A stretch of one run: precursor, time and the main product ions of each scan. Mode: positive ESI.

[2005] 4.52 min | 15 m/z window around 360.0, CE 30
55.0550 <0.05> / 57.0707 <0.09> / 59.0499 <0.29> / 75.0268 <0.06> / 81.0705 <0.05> / 87.0446 <0.10> / 93.0370 <0.18> / 95.0859 <0.05> / 103.0757 <1.00> / 104.0791 <0.06> / 105.0699 <0.05> / 119.0706 <0.06> / 163.1329 <0.04> / 175.1327 <0.12> / 354.2832 <0.05> / 359.2403 <0.31> / 360.2442 <0.05>

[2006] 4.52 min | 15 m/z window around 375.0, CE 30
55.0550 <0.10> / 57.0707 <0.15> / 67.0548 <0.09> / 69.0704 <0.14> / 75.0267 <0.15> / 81.0704 <0.09> / 83.0496 <0.08> / 83.0860 <0.08> / 85.1015 <0.17> / 89.0601 <0.09> / 93.0371 <0.22> / 93.0702 <0.09> / 95.0859 <0.15> / 109.1014 <0.10> / 112.1122 <0.09> / 120.0810 <0.16> / 123.0804 <0.09> / 145.0284 <0.30> / 151.0751 <0.09> / 161.0594 <0.16> / 172.1329 <1.00> / 177.0547 <0.42> / 180.1019 <0.10> / 245.0809 <0.09> / 285.1120 <0.16> / 319.2019 <0.17> / 369.1330 <0.14> / 370.1352 <0.08>

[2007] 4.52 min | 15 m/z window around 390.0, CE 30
55.0550 <0.07> / 57.0706 <0.05> / 67.0548 <0.05> / 69.0705 <0.07> / 81.0705 <0.08> / 83.0861 <0.10> / 93.0702 <0.05> / 95.0858 <0.08> / 97.1015 <0.05> / 107.0856 <0.06> / 110.0969 <0.06> / 121.1014 <0.07> / 124.1123 <0.06> / 138.1275 <0.05> / 149.0233 <0.11> / 163.1478 <0.05> / 180.1745 <0.13> / 197.2011 <1.00> / 198.1851 <0.18> / 198.2045 <0.15> / 377.3523 <0.57> / 378.3557 <0.17>

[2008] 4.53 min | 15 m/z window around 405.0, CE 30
55.0550 <0.57> / 57.0707 <0.61> / 69.0705 <0.44> / 71.0863 <0.77> / 75.0269 <0.98> / 81.0705 <0.75> / 83.0860 <0.52> / 91.0546 <0.59> / 93.0369 <0.60> / 93.0702 <0.65> / 95.0858 <1.00> / 97.0655 <0.40> / 101.0602 <0.62> / 105.0701 <0.64> / 107.0857 <0.53> / 109.0645 <0.40> / 109.1014 <0.94> / 121.1015 <0.83> / 122.6055 <0.39> / 122.8876 <0.44> / 123.0803 <0.75> / 139.1125 <0.41> / 151.0776 <0.41> / 191.1185 <0.68> / 300.2898 <0.58> / 321.8107 <0.42> / 390.9763 <0.50> / 398.3728 <0.48>

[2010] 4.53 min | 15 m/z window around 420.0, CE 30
55.0550 <0.05> / 57.0706 <0.25> / 71.0862 <0.47> / 75.0269 <0.06> / 83.0498 <0.11> / 85.1018 <0.33> / 91.0547 <0.05> / 91.7550 <0.05> / 95.0860 <0.07> / 101.0600 <0.06> / 105.0701 <0.04> / 119.0857 <1.00> / 120.0892 <0.10> / 121.0287 <0.24> / 127.1482 <0.09> / 149.0233 <0.54> / 150.0264 <0.05> / 167.0335 <0.05> / 175.0144 <0.05> / 198.9841 <0.05> / 333.0751 <0.11> / 359.1262 <0.08> / 409.1078 <0.07> / 415.2026 <0.05> / 417.0646 <0.08> / 417.3444 <0.66> / 418.3479 <0.17> / 419.0631 <0.06>

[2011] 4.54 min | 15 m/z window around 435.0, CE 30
57.0706 <0.23> / 69.0704 <0.20> / 71.0864 <0.12> / 73.0112 <0.31> / 75.0004 <0.12> / 81.0705 <0.20> / 83.0495 <0.13> / 85.1017 <0.13> / 90.9771 <0.25> / 95.0860 <0.30> / 98.9845 <1.00> / 101.0607 <0.11> / 109.1015 <0.12> / 111.0812 <0.12> / 119.0857 <0.16> / 120.0809 <0.94> / 120.8497 <0.13> / 121.0274 <0.12> / 123.0806 <0.19> / 149.0236 <0.17> / 175.0874 <0.12> / 197.2012 <0.11> / 208.9540 <0.18> / 226.9513 <0.21> / 294.1597 <0.21> / 318.9231 <0.12> / 371.3568 <0.11> / 395.3621 <0.30>

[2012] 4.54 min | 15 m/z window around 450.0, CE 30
55.0550 <0.16> / 57.0706 <0.46> / 59.0611 <0.52> / 69.0705 <0.22> / 71.0861 <0.23> / 75.0270 <0.69> / 83.0497 <0.42> / 85.1016 <0.30> / 89.0602 <0.22> / 95.0861 <0.28> / 101.0601 <0.26> / 123.1174 <0.17> / 149.0234 <0.83> / 164.9885 <0.22> / 190.9825 <0.19> / 222.9749 <0.19> / 239.1480 <0.16> / 271.0594 <0.35> / 331.0572 <0.19> / 336.8011 <0.21> / 337.0229 <0.17> / 387.1194 <0.43> / 395.3615 <0.21> / 428.1336 <1.00> / 429.1376 <0.29> / 443.1809 <0.30> / 445.1566 <0.64> / 450.3767 <0.56>

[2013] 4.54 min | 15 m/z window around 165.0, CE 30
75.0270 <1.00> / 90.9482 <0.05> / 95.0860 <0.11> / 104.9636 <0.05> / 122.9739 <0.05> / 123.0805 <0.05> / 132.9586 <0.06> / 161.0960 <0.11>

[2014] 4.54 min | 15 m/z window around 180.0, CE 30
51.9408 <0.28> / 69.0706 <0.26> / 71.0498 <0.34> / 77.0227 <0.27> / 79.0218 <0.27> / 81.0704 <0.87> / 91.0547 <0.25> / 93.0704 <0.35> / 95.0859 <0.66> / 105.0338 <0.38> / 107.0858 <0.25> / 119.0857 <0.28> / 119.9510 <0.29> / 121.1013 <0.29> / 123.0805 <0.37> / 132.0807 <0.86> / 132.9588 <0.40> / 134.9560 <0.36> / 137.0418 <0.35> / 150.9510 <0.64> / 152.9666 <0.34> / 159.0132 <0.45> / 163.9769 <0.37> / 168.9613 <0.29> / 174.1276 <1.00> / 177.9565 <0.29> / 179.0887 <0.27> / 179.1426 <0.58>

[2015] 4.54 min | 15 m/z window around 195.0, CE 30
55.0551 <0.06> / 57.0706 <0.46> / 67.0549 <0.07> / 69.0706 <0.12> / 74.0971 <0.16> / 75.0269 <0.17> / 81.0704 <0.13> / 83.0497 <0.06> / 83.0861 <0.10> / 84.9602 <0.06> / 89.0602 <0.10> / 93.0703 <0.09> / 95.0496 <0.13> / 95.0859 <0.17> / 107.0858 <0.11> / 109.1015 <0.08> / 119.0857 <0.07> / 121.1012 <0.11> / 123.0805 <0.07> / 135.0439 <0.16> / 135.1168 <0.08> / 139.1116 <1.00> / 140.1148 <0.09> / 167.0702 <0.14> / 185.0958 <0.08> / 193.1582 <0.06> / 194.1175 <0.22> / 195.1742 <0.66>

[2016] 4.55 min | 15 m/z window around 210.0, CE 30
55.0550 <0.13> / 57.0706 <0.38> / 67.0549 <0.16> / 69.0706 <0.25> / 75.0269 <0.23> / 81.0704 <0.31> / 83.0859 <0.22> / 91.0547 <0.27> / 93.0372 <0.17> / 93.0702 <0.19> / 95.0496 <0.29> / 95.0859 <0.35> / 105.0702 <0.38> / 107.0859 <0.24> / 109.1015 <0.22> / 121.1015 <0.18> / 123.0806 <0.14> / 133.1011 <0.14> / 135.1164 <0.14> / 141.0003 <0.36> / 158.0269 <0.25> / 161.0963 <0.20> / 198.9686 <0.17> / 202.9636 <0.17> / 203.1067 <0.35> / 207.1380 <0.15> / 209.1327 <0.17> / 209.1531 <1.00>

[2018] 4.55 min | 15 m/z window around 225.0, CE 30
57.0707 <0.29> / 58.0659 <0.12> / 62.0607 <0.14> / 69.0706 <0.10> / 71.0862 <0.11> / 75.0269 <1.00> / 79.0547 <0.08> / 81.0704 <0.11> / 90.9771 <0.14> / 91.0542 <0.08> / 93.0370 <0.07> / 93.0703 <0.22> / 95.0495 <0.15> / 95.0859 <0.20> / 107.0856 <0.07> / 109.1015 <0.07> / 121.0648 <0.10> / 121.1013 <0.07> / 123.0806 <0.12> / 141.0005 <0.09> / 165.0545 <0.17> / 212.2370 <0.09> / 219.0467 <0.09> / 221.1179 <0.10> / 222.1117 <0.11> / 223.0633 <0.08> / 224.1280 <0.36> / 225.0427 <0.60>

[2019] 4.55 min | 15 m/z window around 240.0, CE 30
57.0706 <0.37> / 58.0659 <0.23> / 75.0269 <0.12> / 81.0704 <0.08> / 95.0858 <0.07> / 123.1168 <0.08> / 179.1063 <0.21> / 185.0959 <0.31> / 186.0992 <0.04> / 226.8934 <0.07> / 235.1689 <1.00> / 236.1725 <0.16> / 237.0785 <0.05> / 237.1485 <0.06> / 239.0703 <0.06>

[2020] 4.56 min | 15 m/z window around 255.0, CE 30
51.9407 <0.11> / 55.0550 <0.13> / 57.0707 <0.29> / 67.0549 <0.23> / 69.0706 <0.21> / 71.0862 <0.14> / 72.0813 <0.11> / 72.9379 <0.09> / 75.0268 <0.11> / 81.0704 <0.81> / 83.0861 <0.16> / 90.9481 <0.12> / 93.0370 <0.09> / 93.0702 <0.11> / 95.0859 <1.00> / 96.0893 <0.08> / 97.0653 <0.08> / 98.9844 <0.11> / 105.0701 <0.09> / 107.0859 <0.09> / 109.1014 <0.13> / 123.1168 <0.08> / 137.1324 <0.32> / 148.9896 <0.09> / 209.1167 <0.12> / 218.8681 <0.11> / 227.0728 <0.14> / 249.1850 <0.08>

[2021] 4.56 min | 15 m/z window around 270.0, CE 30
51.9407 <0.29> / 55.0550 <0.20> / 57.0706 <1.00> / 67.0549 <0.22> / 69.0706 <0.36> / 70.0658 <0.29> / 71.0498 <0.19> / 71.0861 <0.37> / 81.0704 <0.80> / 83.0860 <0.27> / 88.0761 <0.49> / 93.0369 <0.19> / 95.0859 <0.83> / 97.1014 <0.19> / 105.0702 <0.30> / 106.0864 <0.25> / 109.1015 <0.27> / 119.0857 <0.18> / 137.1323 <0.26> / 174.1273 <0.51> / 179.1064 <0.18> / 179.1425 <0.21> / 218.8680 <0.59> / 235.1690 <0.61> / 236.8789 <0.18> / 265.1789 <0.19> / 267.1960 <0.20> / 270.3149 <0.26>

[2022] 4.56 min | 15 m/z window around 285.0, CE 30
55.0550 <0.13> / 57.0706 <0.24> / 67.0549 <0.20> / 69.0706 <0.15> / 71.0861 <0.13> / 72.9377 <0.10> / 75.0269 <1.00> / 79.0548 <0.08> / 81.0704 <0.56> / 83.0861 <0.14> / 88.0763 <0.14> / 89.0600 <0.08> / 90.9481 <0.09> / 93.0703 <0.13> / 95.0859 <0.73> / 107.0857 <0.08> / 109.1014 <0.11> / 123.0804 <0.10> / 124.1120 <0.09> / 137.1323 <0.20> / 171.0835 <0.35> / 218.8682 <0.16> / 242.2478 <0.22> / 249.1845 <0.09> / 263.0936 <0.27> / 277.1094 <0.52> / 281.1043 <0.09> / 283.2630 <0.22>

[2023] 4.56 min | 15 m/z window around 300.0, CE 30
55.0551 <0.23> / 57.0706 <0.68> / 61.0114 <0.31> / 67.0550 <0.26> / 69.0705 <0.44> / 75.0268 <0.34> / 81.0704 <0.76> / 83.0860 <0.27> / 93.0369 <0.33> / 93.0703 <0.24> / 95.0859 <0.81> / 101.0599 <0.40> / 107.0496 <0.21> / 107.0857 <0.20> / 109.1015 <0.38> / 119.0857 <0.25> / 121.1014 <0.22> / 135.1166 <0.26> / 147.1167 <0.54> / 149.0235 <0.21> / 167.0703 <0.23> / 218.8681 <0.45> / 263.0722 <0.30> / 283.0291 <0.24> / 295.1898 <0.20> / 299.0612 <1.00> / 299.1612 <0.23> / 300.0620 <0.30>

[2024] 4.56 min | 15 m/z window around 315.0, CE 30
55.0550 <0.17> / 57.0707 <0.49> / 67.0549 <0.15> / 69.0705 <0.23> / 75.0267 <0.19> / 77.0423 <0.16> / 81.0704 <0.26> / 83.0861 <0.19> / 91.0583 <0.23> / 93.0371 <0.39> / 93.0701 <0.12> / 95.0859 <0.37> / 97.0650 <0.26> / 107.0857 <0.13> / 109.0651 <0.17> / 109.1013 <0.21> / 111.0439 <0.24> / 121.1014 <0.12> / 145.0646 <0.16> / 153.0547 <0.17> / 209.1171 <1.00> / 210.1212 <0.12> / 218.8681 <0.12> / 237.1116 <0.88> / 255.1217 <0.27> / 293.1741 <0.22> / 299.0624 <0.15> / 311.1855 <0.25>

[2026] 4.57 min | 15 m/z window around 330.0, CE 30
55.0549 <0.05> / 57.0707 <0.07> / 61.0113 <0.05> / 67.0550 <0.04> / 69.0706 <0.07> / 75.0268 <0.73> / 81.0703 <0.08> / 83.0860 <0.04> / 89.0602 <0.05> / 93.0371 <1.00> / 95.0162 <0.07> / 95.0859 <0.13> / 98.9844 <0.10> / 107.0858 <0.06> / 109.1014 <0.05> / 123.0805 <0.08> / 171.0840 <0.15> / 219.0874 <0.07> / 323.0976 <0.09> / 325.2916 <0.33> / 326.2949 <0.10> / 327.0784 <0.11>

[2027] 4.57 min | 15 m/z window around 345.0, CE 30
55.0549 <0.08> / 57.0707 <0.11> / 58.0658 <0.13> / 61.0112 <0.10> / 67.0549 <0.07> / 69.0705 <0.11> / 71.0862 <0.07> / 73.0474 <0.06> / 75.0268 <0.49> / 77.0423 <0.33> / 79.0217 <0.09> / 81.0705 <0.12> / 83.0862 <0.09> / 91.0581 <0.36> / 93.0371 <1.00> / 95.0162 <0.07> / 95.0858 <0.16> / 97.1016 <0.06> / 105.0730 <0.11> / 123.0808 <0.06> / 123.1170 <0.06> / 323.2757 <0.13> / 329.3235 <0.50> / 330.3266 <0.12> / 339.2719 <0.09> / 341.2831 <0.08> / 342.2606 <0.12> / 343.3382 <0.06>

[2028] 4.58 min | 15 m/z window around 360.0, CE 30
55.0550 <0.13> / 57.0706 <0.18> / 59.0499 <0.27> / 67.0549 <0.15> / 69.0705 <0.22> / 75.0267 <0.29> / 81.0703 <0.26> / 83.0862 <0.14> / 89.0598 <0.08> / 90.9771 <0.15> / 91.7550 <0.09> / 93.0370 <0.65> / 93.0702 <0.10> / 95.0858 <0.37> / 103.0757 <1.00> / 105.0700 <0.17> / 107.0522 <0.10> / 107.0858 <0.15> / 109.1014 <0.19> / 121.1015 <0.10> / 123.1174 <0.10> / 137.1326 <0.10> / 172.1331 <0.11> / 175.1326 <0.08> / 212.2372 <0.13> / 323.2776 <0.14> / 337.2560 <0.13> / 359.2419 <0.26>

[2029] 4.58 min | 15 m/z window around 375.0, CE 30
55.0550 <0.06> / 57.0705 <0.22> / 67.0548 <0.11> / 69.0705 <0.13> / 75.0268 <0.13> / 81.0703 <0.18> / 85.1016 <0.16> / 93.0371 <0.18> / 95.0161 <0.06> / 95.0859 <0.14> / 109.1014 <0.10> / 120.0807 <0.12> / 121.1016 <0.05> / 123.0803 <0.05> / 123.1168 <0.06> / 145.0281 <0.20> / 161.0604 <0.09> / 172.1329 <1.00> / 173.1364 <0.08> / 177.0546 <0.33> / 180.1014 <0.10> / 245.0801 <0.07> / 259.0794 <0.16> / 259.1805 <0.06> / 285.1121 <0.13> / 319.1978 <0.10> / 353.0346 <0.12> / 369.1334 <0.18>

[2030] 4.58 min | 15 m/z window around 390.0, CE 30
55.0550 <0.10> / 56.9655 <0.05> / 57.0705 <0.11> / 67.0549 <0.08> / 69.0705 <0.14> / 71.0863 <0.11> / 75.0268 <0.05> / 79.0547 <0.05> / 81.0705 <0.20> / 83.0860 <0.14> / 93.0368 <0.05> / 93.0702 <0.07> / 95.0859 <0.21> / 97.1014 <0.07> / 107.0856 <0.09> / 109.1012 <0.06> / 121.1012 <0.05> / 124.1120 <0.07> / 149.0232 <0.31> / 167.0340 <0.07> / 180.1744 <0.14> / 197.2011 <1.00> / 198.1851 <0.20> / 198.2046 <0.12> / 247.1216 <0.05> / 265.1327 <0.08> / 377.3522 <0.61> / 378.3553 <0.20>

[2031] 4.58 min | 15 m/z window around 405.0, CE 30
55.0550 <0.16> / 57.0706 <0.18> / 67.0548 <0.16> / 69.0704 <0.16> / 71.0498 <0.07> / 71.0863 <0.09> / 72.9377 <0.06> / 75.0269 <0.10> / 81.0703 <0.73> / 82.0737 <0.08> / 83.0859 <0.09> / 93.0702 <0.06> / 95.0858 <1.00> / 96.0892 <0.11> / 101.0601 <0.07> / 105.0701 <0.07> / 107.0858 <0.07> / 121.1016 <0.06> / 123.1168 <0.06> / 137.1325 <0.29> / 191.1182 <0.09> / 212.2372 <0.10> / 249.1543 <0.08> / 263.0943 <0.11> / 301.1099 <0.12> / 381.2063 <0.13> / 399.2179 <0.30> / 405.2788 <0.14>

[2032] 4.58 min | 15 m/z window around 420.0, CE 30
51.9407 <0.05> / 57.0706 <0.35> / 67.0549 <0.07> / 69.0706 <0.12> / 71.0861 <0.68> / 75.0266 <0.07> / 81.0704 <0.17> / 85.1016 <0.37> / 95.0859 <0.24> / 99.0447 <0.05> / 109.1015 <0.06> / 119.0855 <1.00> / 120.0890 <0.10> / 121.0282 <0.21> / 123.0803 <0.06> / 127.1483 <0.12> / 137.1322 <0.08> / 149.0232 <0.63> / 150.0268 <0.06> / 247.1206 <0.08> / 265.1321 <0.13> / 409.1072 <0.05> / 413.2714 <0.05> / 417.0644 <0.13> / 417.2273 <0.09> / 417.3465 <0.25> / 418.3462 <0.09> / 419.0653 <0.08>

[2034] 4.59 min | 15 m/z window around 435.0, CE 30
55.0549 <0.07> / 57.0706 <0.07> / 67.0548 <0.09> / 69.0704 <0.09> / 72.9376 <0.06> / 73.0111 <0.07> / 81.0704 <0.38> / 83.0860 <0.05> / 95.0859 <0.47> / 98.9845 <0.07> / 105.0699 <0.09> / 119.0854 <0.09> / 120.0808 <0.22> / 137.1320 <0.17> / 147.1166 <0.46> / 148.1195 <0.07> / 159.0799 <0.04> / 179.0521 <0.04> / 263.0933 <0.06> / 301.1093 <0.05> / 399.2203 <0.10> / 401.1777 <0.15> / 417.2289 <0.31> / 418.2328 <0.07> / 431.2059 <0.06> / 433.2031 <1.00> / 434.2062 <0.27> / 435.2059 <0.08>

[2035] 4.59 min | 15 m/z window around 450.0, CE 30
55.0549 <0.18> / 57.0707 <0.30> / 59.0610 <0.22> / 71.0861 <0.27> / 75.0269 <0.98> / 81.0703 <0.24> / 83.0499 <0.23> / 85.1016 <0.27> / 89.0602 <0.19> / 95.0858 <0.43> / 105.0703 <0.18> / 123.0807 <0.20> / 146.9771 <0.27> / 149.0232 <0.66> / 164.9884 <0.29> / 190.9829 <0.23> / 220.9738 <0.21> / 222.9761 <0.21> / 239.1485 <0.21> / 243.0135 <0.19> / 265.1310 <0.29> / 271.0608 <0.28> / 336.8018 <0.21> / 428.1330 <1.00> / 429.1383 <0.21> / 445.1605 <0.58> / 449.0392 <0.18> / 450.3792 <0.32>

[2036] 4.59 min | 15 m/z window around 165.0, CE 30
75.0269 <1.00> / 95.0859 <0.11> / 123.0805 <0.05> / 132.9586 <0.04> / 161.0959 <0.05>

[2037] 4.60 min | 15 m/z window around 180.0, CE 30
55.0550 <0.33> / 57.0706 <0.42> / 67.0549 <0.18> / 69.0705 <1.00> / 71.0498 <0.16> / 77.0227 <0.14> / 81.0704 <0.61> / 83.0860 <0.40> / 91.0547 <0.15> / 93.0703 <0.17> / 95.0859 <0.62> / 97.0651 <0.19> / 97.1016 <0.34> / 107.0858 <0.14> / 119.0856 <0.16> / 121.1012 <0.16> / 123.0806 <0.19> / 125.0961 <0.17> / 132.0806 <0.25> / 132.9588 <0.19> / 134.9561 <0.14> / 137.1324 <0.14> / 150.9510 <0.22> / 152.9666 <0.14> / 159.0132 <0.15> / 163.9769 <0.15> / 174.1276 <0.30> / 179.1428 <0.62>

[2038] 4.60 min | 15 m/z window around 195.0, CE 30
55.0550 <0.05> / 57.0707 <0.41> / 67.0549 <0.05> / 69.0705 <0.07> / 74.0971 <0.10> / 75.0269 <0.20> / 81.0704 <0.08> / 83.0496 <0.05> / 83.0860 <0.05> / 89.0601 <0.07> / 93.0703 <0.05> / 95.0496 <0.07> / 95.0859 <0.10> / 97.0652 <0.04> / 100.0761 <0.05> / 107.0857 <0.06> / 109.1015 <0.05> / 119.0858 <0.04> / 121.1013 <0.06> / 123.0806 <0.05> / 135.0439 <0.10> / 135.1169 <0.05> / 139.1116 <1.00> / 140.1149 <0.09> / 167.0701 <0.07> / 194.1173 <0.14> / 195.1742 <0.60>

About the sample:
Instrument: Thermo Q Exactive Orbitrap
Method: positive ion mode, C18 reversed phase
Material: small molecule standard mixes
Run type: standard
Sample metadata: chromatography: Reversed phase; Thermo Hypersil GOLD aQ C18 (100 x 2.1mm,1.9um); sample source: standards (STD); pulldowngroup: standards
Project: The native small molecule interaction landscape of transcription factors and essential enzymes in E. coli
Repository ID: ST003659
